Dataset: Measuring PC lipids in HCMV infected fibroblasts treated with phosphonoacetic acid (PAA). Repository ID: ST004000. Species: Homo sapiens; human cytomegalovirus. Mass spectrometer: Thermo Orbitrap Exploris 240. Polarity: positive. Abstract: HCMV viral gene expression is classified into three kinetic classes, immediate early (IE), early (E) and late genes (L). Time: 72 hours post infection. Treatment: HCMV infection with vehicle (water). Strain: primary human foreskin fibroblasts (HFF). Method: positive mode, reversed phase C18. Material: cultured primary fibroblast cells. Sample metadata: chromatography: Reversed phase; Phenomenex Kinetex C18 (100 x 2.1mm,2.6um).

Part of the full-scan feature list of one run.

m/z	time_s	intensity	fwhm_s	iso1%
481.8891	1362	1.2e5	4	-
471.7956	1362	9.9e4	4	-
485.8113	1362	7.7e4	10	-
467.8370	1373	6.9e5	4	-
485.8112	1373	5.7e5	4	-
471.7956	1373	4.8e5	4	-
481.8891	1373	4.6e5	4	-
453.7848	1373	4.2e5	4	-
470.8117	1373	3.4e5	5	11
511.8472	1373	3.3e5	6	-
453.8581	1373	2.8e5	4	-
408.7874	1373	2.8e5	7	-
379.0138	1373	1.7e5	4	14
531.8534	1373	1.5e5	7	-
350.9824	1373	1.5e5	4	-
465.8420	1373	1.5e5	7	-
393.0657	1373	1.2e5	5	11
481.8169	1373	1.2e5	4	-
509.8481	1373	1.1e5	5	16
521.7725	1373	9.6e4	6	-
507.7934	1373	8.2e4	7	-
513.8425	1388	2.3e5	6	-
485.8114	1388	8.3e4	8	-
513.8425	1400	4.4e5	4	-
485.8113	1400	2.5e5	4	-
467.8371	1400	2.3e5	4	-
471.7957	1400	1.8e5	6	-
453.7850	1400	1.0e5	4	-
467.8370	1404	8.7e5	3	-
485.8112	1404	8.5e5	3	-
471.7956	1404	6.7e5	3	-
481.8890	1404	5.2e5	5	-
439.8058	1404	5.0e5	6	-
453.7848	1404	4.7e5	4	-
453.8578	1404	4.1e5	6	-
470.8118	1404	3.6e5	6	-
408.7873	1404	3.4e5	6	-
511.8472	1404	2.9e5	6	-
503.8218	1404	1.8e5	6	-
481.8168	1404	1.6e5	10	-
521.7723	1404	1.6e5	4	-
465.8418	1404	1.5e5	6	-
350.9824	1404	1.5e5	7	-
469.8001	1404	1.5e5	7	-
379.0137	1404	1.4e5	6	-
489.8062	1404	1.3e5	7	-
393.0658	1404	8.8e4	4	-
513.8425	1417	2.4e5	4	19
485.8112	1417	1.1e5	4	18
453.7849	1417	7.5e4	4	-
471.7955	1417	7.0e4	5	-
513.8423	1455	9.0e4	13	-
513.8424	1507	1.2e5	4	-
513.8422	1514	1.9e5	4	-
485.8112	1514	1.2e5	4	-
471.7957	1514	1.1e5	4	-
350.9823	1519	1.0e5	4	-
379.0138	1519	7.4e4	4	-
470.8114	1519	7.0e4	6	-
513.8425	1520	3.1e5	3	-
485.8113	1520	1.8e5	5	-
471.7956	1520	1.4e5	11	-
467.8367	1520	1.2e5	5	-
439.8059	1520	9.9e4	6	-
453.8578	1520	7.6e4	11	-
467.8370	1526	9.9e4	5	-
471.7955	1532	2.1e5	4	-
467.8369	1532	2.0e5	4	-
439.8057	1532	1.6e5	4	-
453.8580	1532	1.1e5	4	-
481.8891	1532	9.8e4	7	-
408.7874	1532	9.3e4	6	-
485.8113	1533	2.1e5	3	-
470.8115	1533	1.4e5	7	19
511.8471	1533	1.0e5	6	-
514.8450	1533	8.2e4	10	-
513.8425	1536	5.2e5	7	-
453.7848	1536	1.8e5	4	-
350.9824	1536	1.8e5	4	-
379.0137	1536	9.8e4	7	-
513.8425	1545	2.6e5	7	15
379.0137	1545	1.0e5	7	-
485.8112	1547	1.4e5	6	-
471.7955	1547	1.2e5	6	-
467.8368	1547	1.2e5	5	-
439.8059	1547	7.7e4	4	-
453.7849	1547	7.2e4	5	-
513.8419	1554	7.2e4	5	-
513.8424	1561	4.8e5	4	15
485.8113	1561	2.8e5	4	-
467.8369	1561	2.1e5	4	-
471.7957	1561	1.9e5	3	-
453.7849	1561	1.4e5	4	-
453.8580	1561	1.1e5	4	-
481.8892	1561	1.1e5	8	-
470.8114	1561	9.6e4	6	-
350.9824	1561	9.0e4	10	-
511.8469	1561	8.4e4	5	-
521.7725	1561	6.8e4	5	-
277.1798	1591	1.9e5	23	-
